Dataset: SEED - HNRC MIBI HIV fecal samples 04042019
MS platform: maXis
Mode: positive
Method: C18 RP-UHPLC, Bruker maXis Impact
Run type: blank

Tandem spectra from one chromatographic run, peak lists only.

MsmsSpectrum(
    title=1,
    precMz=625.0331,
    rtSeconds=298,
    mz_values=np.array([393.970, 475.995, 477.990, 540.006, 558.017, 622.029, 623.032]),
    intensity_values=np.array([2, 2, 4, 11, 4, 100, 21])
)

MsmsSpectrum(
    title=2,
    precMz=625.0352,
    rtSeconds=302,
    mz_values=np.array([393.972, 455.988, 475.994, 477.989, 540.007, 558.017, 622.029, 623.032]),
    intensity_values=np.array([2, 3, 3, 5, 12, 3, 100, 21])
)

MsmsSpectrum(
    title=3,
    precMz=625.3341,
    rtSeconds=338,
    mz_values=np.array([393.970, 415.973, 455.987, 475.995, 477.989, 540.008, 541.010, 558.015, 622.029, 623.031]),
    intensity_values=np.array([4, 2, 3, 3, 5, 12, 3, 4, 100, 30])
)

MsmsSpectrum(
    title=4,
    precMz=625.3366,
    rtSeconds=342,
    mz_values=np.array([393.972, 413.976, 455.988, 475.993, 477.990, 540.006, 541.006, 558.017, 622.028, 623.032]),
    intensity_values=np.array([4, 3, 4, 3, 5, 12, 3, 4, 100, 28])
)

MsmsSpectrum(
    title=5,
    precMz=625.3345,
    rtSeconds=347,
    mz_values=np.array([393.972, 455.988, 475.995, 477.989, 540.007, 541.009, 558.017, 622.029, 623.032]),
    intensity_values=np.array([3, 2, 3, 4, 11, 2, 4, 100, 29])
)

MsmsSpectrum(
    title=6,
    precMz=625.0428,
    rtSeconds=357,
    mz_values=np.array([393.972, 455.987, 475.994, 477.989, 540.007, 558.016, 622.028, 623.033]),
    intensity_values=np.array([2, 2, 3, 4, 12, 4, 100, 21])
)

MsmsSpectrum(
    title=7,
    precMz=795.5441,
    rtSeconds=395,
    mz_values=np.array([80.950, 318.884, 795.541]),
    intensity_values=np.array([4, 4, 100])
)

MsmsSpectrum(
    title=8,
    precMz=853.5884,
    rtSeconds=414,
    mz_values=np.array([560.810, 853.584]),
    intensity_values=np.array([4, 100])
)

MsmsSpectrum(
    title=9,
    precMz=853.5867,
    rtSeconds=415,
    mz_values=np.array([555.831, 853.584]),
    intensity_values=np.array([4, 100])
)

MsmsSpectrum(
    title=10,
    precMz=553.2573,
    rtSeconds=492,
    mz_values=np.array([90.979, 221.111, 419.185, 437.212, 550.637, 551.638, 553.258]),
    intensity_values=np.array([4, 4, 8, 4, 9, 7, 100])
)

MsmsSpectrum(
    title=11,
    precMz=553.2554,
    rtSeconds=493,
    mz_values=np.array([135.004, 209.078, 419.178, 420.173, 550.482, 550.629, 551.623, 553.258]),
    intensity_values=np.array([4, 5, 13, 4, 4, 10, 4, 100])
)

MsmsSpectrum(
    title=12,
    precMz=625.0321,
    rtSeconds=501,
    mz_values=np.array([393.971, 455.987, 475.993, 477.988, 540.006, 558.016, 622.029, 623.032]),
    intensity_values=np.array([3, 3, 3, 5, 11, 4, 100, 21])
)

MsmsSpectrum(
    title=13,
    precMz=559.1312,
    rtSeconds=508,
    mz_values=np.array([80.950, 82.943, 128.952, 225.060, 226.949, 266.997, 268.001, 283.051, 299.049, 357.067, 358.066, 559.133]),
    intensity_values=np.array([2, 1, 2, 1, 2, 1, 1, 1, 2, 1, 2, 100])
)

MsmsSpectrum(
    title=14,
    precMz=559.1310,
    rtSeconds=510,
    mz_values=np.array([128.957, 132.986, 141.075, 184.886, 223.061, 225.061, 226.952, 269.001, 285.007, 301.064, 301.213, 357.075, 557.371, 559.129]),
    intensity_values=np.array([4, 3, 2, 2, 3, 2, 2, 2, 2, 3, 2, 3, 2, 100])
)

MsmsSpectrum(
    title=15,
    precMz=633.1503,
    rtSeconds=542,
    mz_values=np.array([132.986, 184.889, 223.062, 224.065, 242.847, 287.010, 299.063, 339.039, 355.068, 356.071, 357.067, 358.073, 371.096, 373.099, 437.197, 464.980, 571.428, 633.149]),
    intensity_values=np.array([2, 2, 4, 1, 1, 2, 3, 2, 4, 3, 5, 2, 2, 1, 1, 1, 1, 100])
)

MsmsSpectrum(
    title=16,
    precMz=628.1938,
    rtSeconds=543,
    mz_values=np.array([147.064, 149.045, 167.055, 207.033, 223.066, 224.068, 225.044, 226.041, 267.001, 267.999, 281.053, 285.010, 286.010, 287.011, 297.084, 299.063, 300.062, 341.018, 342.017, 355.069, 356.072, 357.073, 359.025, 360.030, 371.101, 372.102, 429.085, 625.042]),
    intensity_values=np.array([5, 6, 5, 7, 33, 7, 21, 6, 15, 7, 21, 26, 14, 6, 8, 36, 10, 12, 5, 100, 39, 9, 11, 5, 12, 9, 7, 9])
)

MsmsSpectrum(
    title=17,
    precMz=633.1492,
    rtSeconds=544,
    mz_values=np.array([73.047, 80.950, 184.889, 223.062, 225.044, 283.044, 284.999, 287.004, 300.061, 300.799, 341.018, 355.066, 357.066, 358.066, 359.058, 361.037, 373.099, 431.088, 633.149]),
    intensity_values=np.array([1, 1, 2, 3, 1, 2, 2, 2, 3, 1, 1, 3, 5, 2, 1, 1, 2, 2, 100])
)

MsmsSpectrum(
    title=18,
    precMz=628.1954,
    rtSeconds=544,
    mz_values=np.array([73.048, 149.049, 162.906, 184.891, 223.063, 224.062, 225.044, 242.845, 266.996, 281.049, 285.012, 286.009, 287.006, 297.076, 299.064, 300.062, 301.059, 341.014, 355.072, 356.071, 357.066, 359.032, 371.100, 372.103, 373.082, 429.092, 430.088, 625.037]),
    intensity_values=np.array([9, 8, 7, 12, 34, 6, 26, 6, 6, 20, 33, 7, 17, 7, 23, 19, 7, 10, 100, 32, 17, 32, 10, 5, 11, 7, 6, 11])
)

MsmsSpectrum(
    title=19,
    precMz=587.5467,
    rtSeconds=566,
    mz_values=np.array([80.951, 184.892, 185.892, 242.844, 284.814, 346.786, 558.018, 559.023, 587.549]),
    intensity_values=np.array([4, 6, 5, 4, 6, 5, 13, 4, 100])
)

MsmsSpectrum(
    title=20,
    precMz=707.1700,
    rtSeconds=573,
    mz_values=np.array([184.888, 207.031, 223.063, 225.060, 242.851, 268.998, 281.051, 283.056, 284.814, 285.004, 298.088, 299.059, 301.061, 341.025, 342.013, 343.012, 355.073, 356.070, 357.067, 359.029, 360.037, 361.024, 371.107, 373.066, 374.093, 430.083, 446.707, 707.169]),
    intensity_values=np.array([2, 1, 3, 1, 2, 1, 1, 1, 1, 1, 1, 2, 1, 1, 2, 1, 4, 2, 7, 1, 2, 3, 1, 1, 1, 1, 1, 100])
)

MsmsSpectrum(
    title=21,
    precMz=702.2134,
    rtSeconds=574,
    mz_values=np.array([149.046, 167.055, 184.889, 223.065, 224.064, 225.043, 266.999, 281.049, 284.814, 285.006, 287.013, 297.082, 299.063, 300.063, 341.019, 346.790, 355.070, 356.071, 357.066, 359.028, 360.029, 371.104, 372.100, 373.099, 429.085, 430.086, 431.095, 445.117]),
    intensity_values=np.array([14, 7, 10, 45, 11, 17, 9, 12, 5, 22, 6, 18, 38, 11, 22, 5, 100, 23, 14, 37, 7, 32, 9, 7, 11, 7, 6, 6])
)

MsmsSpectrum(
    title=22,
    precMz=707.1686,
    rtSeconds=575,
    mz_values=np.array([80.948, 132.990, 184.891, 191.031, 223.062, 242.846, 284.813, 285.811, 339.175, 355.071, 356.073, 357.073, 361.028, 373.102, 408.988, 430.088, 431.089, 479.260, 707.169]),
    intensity_values=np.array([5, 3, 3, 3, 3, 3, 8, 5, 3, 5, 5, 10, 3, 4, 3, 4, 3, 3, 100])
)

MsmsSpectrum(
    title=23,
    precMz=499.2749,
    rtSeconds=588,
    mz_values=np.array([80.949, 107.967, 133.980, 173.057, 184.890, 233.047, 284.812, 301.180, 337.810, 497.278, 499.274]),
    intensity_values=np.array([5, 5, 3, 3, 11, 3, 4, 3, 3, 3, 100])
)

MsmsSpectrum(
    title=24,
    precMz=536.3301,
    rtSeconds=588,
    mz_values=np.array([132.986, 184.888, 253.043, 254.043, 271.054, 281.298, 282.279, 283.281, 299.310, 309.105, 310.112, 311.292, 318.793, 327.119, 336.807, 346.795, 356.074, 363.177, 363.792, 365.167, 366.171, 367.177, 381.797, 383.179, 421.232, 422.233, 499.276, 500.278]),
    intensity_values=np.array([7, 7, 62, 14, 6, 10, 64, 16, 10, 89, 16, 5, 10, 13, 6, 6, 5, 5, 9, 100, 21, 7, 6, 12, 28, 8, 73, 7])
)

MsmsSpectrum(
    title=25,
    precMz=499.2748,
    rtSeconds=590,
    mz_values=np.array([135.004, 140.975, 162.904, 184.891, 230.251, 284.814, 285.819, 499.274]),
    intensity_values=np.array([4, 5, 5, 20, 4, 7, 4, 100])
)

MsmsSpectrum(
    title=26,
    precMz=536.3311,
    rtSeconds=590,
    mz_values=np.array([80.947, 158.967, 208.885, 225.039, 228.026, 253.044, 281.296, 282.280, 283.275, 283.302, 284.292, 284.811, 299.306, 309.108, 310.104, 311.299, 318.793, 336.809, 363.792, 365.167, 366.173, 367.179, 383.172, 408.787, 421.230, 426.798, 453.788, 499.274]),
    intensity_values=np.array([7, 6, 7, 6, 6, 38, 13, 100, 9, 7, 6, 11, 14, 63, 7, 9, 7, 15, 6, 56, 18, 6, 6, 15, 8, 10, 13, 51])
)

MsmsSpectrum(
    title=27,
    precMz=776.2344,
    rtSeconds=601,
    mz_values=np.array([73.047, 149.044, 167.055, 223.064, 224.063, 225.048, 266.998, 281.052, 285.011, 297.082, 299.062, 300.064, 301.059, 341.019, 342.021, 355.070, 356.071, 357.067, 359.028, 360.028, 371.100, 372.102, 373.092, 429.090, 430.092, 431.084, 445.118, 446.124]),
    intensity_values=np.array([5, 7, 9, 26, 8, 9, 7, 19, 16, 17, 45, 10, 6, 17, 7, 100, 36, 20, 33, 9, 33, 12, 7, 23, 8, 6, 9, 5])
)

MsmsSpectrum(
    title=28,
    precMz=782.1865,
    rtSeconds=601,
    mz_values=np.array([223.063, 225.059, 281.059, 282.048, 284.812, 285.013, 287.008, 299.060, 300.064, 301.059, 302.067, 341.025, 342.019, 344.019, 355.070, 356.073, 357.069, 358.073, 359.032, 359.066, 361.027, 372.105, 373.097, 431.081, 432.088, 447.114, 505.106, 782.189]),
    intensity_values=np.array([7, 7, 3, 4, 4, 5, 4, 10, 6, 4, 3, 5, 3, 3, 12, 7, 17, 9, 5, 7, 5, 3, 4, 4, 5, 4, 3, 100])
)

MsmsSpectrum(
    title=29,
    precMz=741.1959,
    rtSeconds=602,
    mz_values=np.array([147.067, 149.044, 167.055, 221.083, 223.064, 225.042, 239.096, 240.095, 281.050, 285.009, 299.061, 300.067, 301.058, 326.976, 341.020, 342.018, 344.980, 345.977, 355.071, 359.028, 360.024, 361.022, 381.303, 415.037, 416.039, 417.035, 429.095, 431.087]),
    intensity_values=np.array([26, 38, 38, 22, 9, 27, 29, 9, 35, 13, 100, 22, 9, 9, 23, 11, 14, 9, 33, 47, 14, 13, 11, 38, 15, 14, 15, 8])
)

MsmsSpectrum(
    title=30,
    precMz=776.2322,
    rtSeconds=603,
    mz_values=np.array([149.045, 167.056, 223.064, 224.068, 225.042, 267.000, 281.051, 282.052, 285.012, 286.010, 297.083, 299.063, 300.064, 301.061, 341.017, 355.070, 356.070, 357.071, 359.028, 360.027, 361.027, 371.102, 372.104, 373.092, 415.041, 429.088, 430.090, 445.121]),
    intensity_values=np.array([6, 8, 40, 7, 14, 10, 15, 11, 24, 6, 8, 44, 15, 7, 16, 100, 35, 18, 38, 11, 11, 32, 11, 10, 6, 23, 10, 7])
)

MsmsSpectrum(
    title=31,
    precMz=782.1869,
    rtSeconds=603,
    mz_values=np.array([149.043, 224.067, 225.052, 283.048, 284.048, 284.816, 285.004, 299.066, 301.056, 302.062, 343.010, 355.073, 356.071, 357.069, 358.066, 360.027, 361.030, 362.023, 371.106, 372.105, 373.102, 417.033, 431.090, 585.274, 619.411, 779.526, 780.363, 782.189]),
    intensity_values=np.array([6, 6, 8, 6, 8, 16, 13, 8, 10, 6, 7, 34, 14, 46, 18, 13, 21, 9, 9, 10, 8, 8, 9, 7, 6, 6, 6, 100])
)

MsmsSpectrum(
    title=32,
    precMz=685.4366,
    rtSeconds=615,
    mz_values=np.array([190.902, 205.048, 221.112, 339.141, 353.263, 355.135, 483.200, 683.438, 685.436]),
    intensity_values=np.array([8, 4, 5, 4, 5, 5, 6, 11, 100])
)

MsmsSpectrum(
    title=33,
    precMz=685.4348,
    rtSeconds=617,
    mz_values=np.array([123.043, 190.902, 271.110, 296.093, 355.066, 587.502, 683.339, 683.425, 685.432]),
    intensity_values=np.array([5, 8, 5, 6, 8, 5, 5, 12, 100])
)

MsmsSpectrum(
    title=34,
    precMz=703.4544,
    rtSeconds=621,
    mz_values=np.array([92.061, 123.044, 190.901, 223.063, 223.098, 225.051, 257.050, 282.057, 285.012, 287.002, 297.084, 299.061, 300.057, 341.015, 355.071, 356.063, 357.070, 359.029, 361.030, 371.096, 372.102, 429.081, 430.089, 431.084, 701.431, 701.586, 703.454]),
    intensity_values=np.array([3, 5, 4, 5, 2, 2, 2, 2, 4, 2, 3, 11, 4, 3, 14, 3, 4, 9, 2, 3, 3, 6, 4, 3, 2, 3, 100])
)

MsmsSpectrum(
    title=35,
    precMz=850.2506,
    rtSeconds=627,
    mz_values=np.array([149.045, 223.063, 225.042, 239.095, 266.999, 281.051, 282.053, 285.009, 286.010, 297.083, 299.063, 300.062, 341.018, 355.070, 356.071, 357.068, 359.030, 360.030, 361.028, 371.101, 372.102, 373.097, 415.038, 429.090, 430.089, 431.088, 445.120, 446.120]),
    intensity_values=np.array([5, 23, 6, 5, 5, 11, 4, 13, 4, 8, 29, 8, 14, 100, 36, 23, 26, 10, 6, 35, 14, 9, 6, 29, 9, 6, 15, 6])
)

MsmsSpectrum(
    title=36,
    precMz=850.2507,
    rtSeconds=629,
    mz_values=np.array([149.045, 167.056, 223.064, 225.045, 267.000, 281.052, 282.052, 285.009, 297.083, 299.063, 300.063, 341.018, 342.019, 355.070, 356.071, 357.069, 358.068, 359.029, 360.029, 361.028, 371.101, 372.102, 373.094, 415.036, 429.089, 430.090, 431.085, 445.120]),
    intensity_values=np.array([6, 4, 24, 8, 5, 11, 5, 16, 9, 31, 7, 10, 5, 100, 34, 22, 5, 28, 10, 6, 39, 13, 7, 5, 23, 10, 6, 10])
)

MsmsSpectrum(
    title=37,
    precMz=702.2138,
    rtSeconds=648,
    mz_values=np.array([139.113, 149.047, 167.051, 223.063, 225.044, 226.039, 266.995, 281.049, 285.010, 297.083, 299.059, 300.064, 301.060, 341.021, 355.071, 356.073, 357.066, 358.071, 359.028, 360.020, 371.100, 372.104, 401.044, 429.087, 430.089, 437.191, 447.111, 645.370]),
    intensity_values=np.array([6, 6, 7, 43, 9, 8, 8, 16, 22, 14, 30, 9, 7, 7, 100, 25, 28, 9, 31, 6, 30, 6, 7, 42, 8, 7, 8, 9])
)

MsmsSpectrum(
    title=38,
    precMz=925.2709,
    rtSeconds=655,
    mz_values=np.array([167.056, 223.065, 224.063, 225.045, 239.097, 266.998, 281.051, 285.010, 297.083, 299.063, 300.062, 341.017, 342.019, 355.070, 356.071, 357.068, 359.029, 360.028, 361.028, 371.102, 372.103, 373.098, 415.038, 429.090, 430.092, 431.088, 445.120, 446.121]),
    intensity_values=np.array([4, 18, 4, 5, 5, 4, 11, 11, 8, 29, 7, 11, 5, 100, 35, 25, 33, 13, 7, 47, 16, 13, 6, 32, 13, 11, 18, 6])
)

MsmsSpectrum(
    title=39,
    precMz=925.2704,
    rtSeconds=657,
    mz_values=np.array([149.046, 223.064, 225.044, 267.000, 281.052, 285.010, 297.082, 299.062, 300.064, 301.060, 341.018, 342.020, 355.071, 356.070, 357.068, 358.069, 359.029, 360.030, 361.027, 371.101, 372.103, 373.095, 429.089, 430.089, 431.088, 445.121, 446.121, 447.117]),
    intensity_values=np.array([5, 18, 6, 5, 12, 15, 9, 28, 7, 5, 12, 5, 100, 35, 21, 5, 31, 11, 7, 48, 19, 12, 35, 15, 9, 16, 7, 4])
)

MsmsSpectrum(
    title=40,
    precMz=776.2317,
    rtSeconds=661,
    mz_values=np.array([119.084, 149.047, 221.080, 223.066, 224.063, 225.044, 266.999, 268.003, 281.050, 282.046, 285.008, 296.158, 299.064, 301.058, 341.018, 355.070, 356.071, 357.069, 359.029, 360.029, 361.032, 371.102, 372.101, 373.098, 375.078, 429.089, 430.086, 431.086]),
    intensity_values=np.array([6, 8, 7, 19, 10, 18, 9, 7, 16, 9, 15, 7, 24, 7, 15, 100, 30, 19, 33, 24, 6, 32, 8, 10, 8, 19, 14, 7])
)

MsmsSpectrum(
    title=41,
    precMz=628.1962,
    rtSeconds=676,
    mz_values=np.array([167.054, 223.063, 224.063, 225.044, 267.001, 268.004, 268.979, 281.050, 282.061, 285.009, 286.017, 297.079, 299.062, 300.064, 301.058, 311.148, 341.019, 355.069, 356.071, 357.064, 359.029, 362.023, 371.100, 372.103, 625.037, 626.289, 626.330, 626.396]),
    intensity_values=np.array([9, 35, 15, 12, 20, 9, 10, 15, 7, 31, 9, 15, 41, 19, 14, 7, 8, 100, 43, 20, 31, 7, 39, 16, 17, 7, 9, 7])
)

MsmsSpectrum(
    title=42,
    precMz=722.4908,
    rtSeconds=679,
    mz_values=np.array([383.140, 439.205, 440.209, 495.266, 496.270, 497.270, 551.329, 552.332, 553.333, 607.390, 608.393, 609.402, 663.453, 664.458, 665.458, 685.435, 686.440]),
    intensity_values=np.array([2, 13, 3, 73, 23, 5, 80, 29, 5, 77, 32, 7, 56, 24, 5, 100, 21])
)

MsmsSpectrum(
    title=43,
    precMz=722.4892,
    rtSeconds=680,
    mz_values=np.array([439.203, 440.205, 495.266, 496.268, 497.271, 551.329, 552.332, 553.333, 607.390, 608.394, 609.400, 663.453, 664.457, 665.460, 685.435, 686.439]),
    intensity_values=np.array([9, 3, 52, 17, 2, 62, 24, 4, 60, 25, 6, 42, 19, 4, 100, 20])
)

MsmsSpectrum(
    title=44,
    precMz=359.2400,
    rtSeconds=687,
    mz_values=np.array([133.976, 176.998, 204.014, 357.265, 359.239]),
    intensity_values=np.array([7, 8, 5, 6, 100])
)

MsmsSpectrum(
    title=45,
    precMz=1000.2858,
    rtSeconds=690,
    mz_values=np.array([223.064, 239.098, 267.000, 281.053, 285.009, 297.085, 299.062, 300.063, 301.061, 341.017, 342.020, 355.070, 356.072, 357.069, 358.069, 359.030, 360.030, 361.029, 371.101, 372.102, 373.097, 415.037, 429.090, 430.090, 431.090, 432.086, 445.120, 446.119]),
    intensity_values=np.array([19, 6, 6, 12, 14, 8, 38, 11, 6, 10, 6, 100, 37, 24, 7, 33, 14, 9, 48, 24, 14, 8, 37, 21, 12, 5, 21, 10])
)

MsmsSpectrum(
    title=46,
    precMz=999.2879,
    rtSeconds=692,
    mz_values=np.array([221.084, 223.065, 225.041, 239.096, 281.051, 285.011, 297.082, 299.062, 300.064, 341.018, 355.071, 356.070, 357.068, 358.073, 359.028, 360.029, 361.028, 371.102, 372.102, 373.095, 415.037, 429.089, 430.087, 431.088, 445.120, 446.121, 447.118, 503.109]),
    intensity_values=np.array([5, 13, 5, 7, 12, 11, 9, 38, 7, 11, 100, 37, 20, 6, 30, 10, 6, 51, 22, 10, 5, 32, 11, 11, 21, 8, 7, 6])
)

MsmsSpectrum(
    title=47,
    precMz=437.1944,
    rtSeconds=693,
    mz_values=np.array([80.949, 115.963, 123.042, 124.084, 205.081, 206.090, 210.088, 277.136, 303.114, 321.154, 349.165, 367.168, 434.187, 434.239, 434.285, 435.191, 435.235, 437.193]),
    intensity_values=np.array([4, 3, 9, 3, 4, 3, 3, 5, 7, 3, 4, 4, 4, 3, 3, 6, 3, 100])
)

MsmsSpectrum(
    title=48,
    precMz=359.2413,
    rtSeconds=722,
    mz_values=np.array([80.947, 184.889, 359.240]),
    intensity_values=np.array([5, 6, 100])
)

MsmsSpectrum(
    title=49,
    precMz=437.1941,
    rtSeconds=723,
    mz_values=np.array([90.974, 123.042, 123.084, 135.004, 173.020, 175.034, 184.891, 231.094, 251.087, 299.135, 303.121, 319.113, 371.162, 435.216, 435.275, 437.194]),
    intensity_values=np.array([7, 6, 4, 7, 6, 10, 6, 4, 5, 4, 8, 4, 5, 5, 4, 100])
)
